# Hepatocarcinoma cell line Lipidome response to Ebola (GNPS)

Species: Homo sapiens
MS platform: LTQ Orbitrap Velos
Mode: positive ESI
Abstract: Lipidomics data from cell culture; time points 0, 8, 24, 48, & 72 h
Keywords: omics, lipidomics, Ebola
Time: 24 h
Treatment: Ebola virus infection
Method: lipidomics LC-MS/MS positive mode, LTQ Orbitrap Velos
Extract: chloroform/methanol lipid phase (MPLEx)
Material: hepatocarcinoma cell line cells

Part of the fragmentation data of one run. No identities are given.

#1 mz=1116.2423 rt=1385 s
1099.4137  259, 1098.7455  117, 1083.2252  156, 1081.3037  187, 1067.2874  386,
1009.2323  545, 993.3008  1000, 992.4273  150, 979.1475  193, 905.1096  214

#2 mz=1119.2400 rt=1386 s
1102.1169  490, 1086.2173  207, 1084.2966  203, 1070.2352  444, 1012.2645  712,
1011.3243  214, 996.2651  1000, 995.2472  297, 982.1397  313, 908.1680  184

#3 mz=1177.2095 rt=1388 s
1162.2819  1000, 1130.2012  710, 1093.8922  195, 1056.3743  325, 1046.1493  168,
1042.3407  397, 968.1385  180, 908.8565  139, 889.8431  145, 755.3171  134

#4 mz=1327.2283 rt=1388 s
1292.9886  651, 1277.2069  679, 1276.3447  213, 1270.1372  247, 1221.0862  208,
1203.2706  154, 1189.6558  250, 1188.8905  1000, 1101.0533  185, 853.4988  162

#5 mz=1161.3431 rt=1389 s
1145.2639  226, 1113.2959  1000, 1039.7517  192, 901.0361  156, 431.3010  169,
430.2343  166, 429.2296  235, 355.1526  433, 341.0244  179, 325.1737  158

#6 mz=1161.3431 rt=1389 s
1142.9412  213, 1112.3994  1000, 1111.7461  311, 1102.8230  246, 938.9937  180,
853.7820  163, 430.1616  384, 429.1013  454, 356.2405  200, 281.0206  239

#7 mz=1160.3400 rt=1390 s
1143.2306  207, 1125.4297  456, 1111.5751  1000, 1110.5601  311, 998.9669  378,
503.3369  287, 429.2923  643, 355.1675  872, 341.0465  266, 281.1964  269

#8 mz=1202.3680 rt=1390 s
1185.9146  659, 1165.9503  349, 1115.0515  1000, 1109.2043  325, 1099.8729  543,
1030.9401  469, 967.6588  333, 869.7409  684, 823.7913  542, 743.5262  307

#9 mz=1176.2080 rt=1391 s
1159.2146  755, 1144.2291  509, 1142.1582  914, 1117.1057  1000, 1089.1107  787,
888.8964  436, 878.0311  450, 824.5809  748, 814.9680  840, 349.2760  512

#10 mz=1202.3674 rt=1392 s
1183.9771  839, 1157.8649  568, 1114.0182  741, 1097.9603  1000, 1059.6592  524,
1026.2025  512, 966.7961  311, 857.0192  636, 784.6713  314, 519.2569  380

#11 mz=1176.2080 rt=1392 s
1158.0499  826, 1141.5770  1000, 1113.9047  412, 1090.9124  524, 1088.1328  505,
1068.9237  397, 1039.7566  426, 1013.8483  631, 965.1656  392, 840.7824  443

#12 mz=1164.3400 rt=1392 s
1145.9485  490, 1134.9554  302, 1129.1737  379, 1115.4122  1000, 1113.9415  436,
1105.0043  324, 1079.8938  413, 823.7592  683, 445.3536  365, 357.1992  325

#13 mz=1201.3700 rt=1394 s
1184.1648  1000, 1183.0393  463, 1165.9788  573, 1144.0074  426, 1141.9822  915,
1141.3142  938, 1113.5028  498, 958.8683  359, 839.8272  371, 766.9329  345

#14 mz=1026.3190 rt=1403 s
977.3314  1000, 976.6426  210, 755.2474  62, 681.1863  35, 237.0614  125

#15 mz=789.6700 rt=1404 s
771.7161  64, 770.6890  177, 185.0288  176, 184.0192  1000

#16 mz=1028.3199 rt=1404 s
311.0989  48, 239.0765  161, 238.0803  240, 237.0797  1000, 223.0639  82,
163.0609  40

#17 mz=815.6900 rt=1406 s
797.7808  245, 186.1103  72, 185.0770  268, 184.0812  1000

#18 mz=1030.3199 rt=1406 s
312.1002  41, 311.0995  65, 240.0779  70, 239.0764  401, 238.0803  407,
237.0797  1000, 224.0637  30, 223.0642  71, 163.0603  66

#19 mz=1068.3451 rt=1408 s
1013.7305  870, 1012.7418  1000, 1012.0006  176, 1009.8702  117, 981.3668  139,
964.3259  114, 957.6882  78, 956.8114  124, 877.3014  91, 788.4960  115

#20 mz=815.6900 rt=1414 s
797.8351  301, 796.8102  36, 186.0768  87, 185.0753  253, 184.0621  1000

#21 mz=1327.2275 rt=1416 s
1293.1096  594, 1292.1747  273, 1277.2061  1000, 1221.1572  869, 1205.3304  768,
1203.2435  233, 1189.1541  737, 1115.1830  232, 1101.2802  279, 479.5113  239

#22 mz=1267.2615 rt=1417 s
1249.9059  273, 1233.1913  673, 1231.9259  146, 1224.8715  91, 1221.9415  144,
1217.2069  1000, 1208.6765  131, 1143.3165  129, 1129.1949  351, 1128.2761  89

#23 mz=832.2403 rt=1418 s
415.0378  233, 359.0293  193, 355.0709  1000, 341.0186  236, 299.0624  374,
285.0102  228, 281.0517  413, 225.0435  177, 221.0849  442, 149.0452  304

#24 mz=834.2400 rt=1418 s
357.0683  650, 356.0710  476, 355.0706  1000, 299.0623  436, 285.0099  261,
281.0514  539, 239.0953  217, 225.0434  246, 221.0846  638, 149.0450  521

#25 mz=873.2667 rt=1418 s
813.5801  185, 732.6017  560, 731.5970  1000, 710.6143  121, 709.6163  215,
689.5832  130, 184.0717  127, 164.0084  541, 146.9826  182, 120.9661  310

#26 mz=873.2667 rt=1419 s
855.8195  137, 854.9835  117, 830.6625  480, 829.7176  972, 814.6486  355,
813.6471  916, 732.6462  516, 731.6628  1000, 690.6855  144, 689.6376  128

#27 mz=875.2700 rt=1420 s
845.7977  392, 844.8943  295, 839.8101  539, 836.0172  226, 831.5948  354,
816.0110  1000, 733.7627  313, 689.6943  223, 634.4219  298, 575.5132  558

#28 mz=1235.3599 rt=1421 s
1201.2704  532, 1187.3635  1000, 1186.2371  205, 1118.7877  152, 920.6240  163,
829.1030  156, 579.1693  122, 503.1240  409, 429.0209  233, 355.1173  155

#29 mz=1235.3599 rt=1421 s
1186.5402  604, 1185.7316  678, 1184.8983  288, 1174.8979  257, 828.0684  1000,
503.1133  370, 430.2372  277, 429.2620  561, 355.0377  309, 341.0938  435

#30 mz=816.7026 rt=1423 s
799.8175  125, 186.0782  87, 185.0598  253, 184.0827  1000
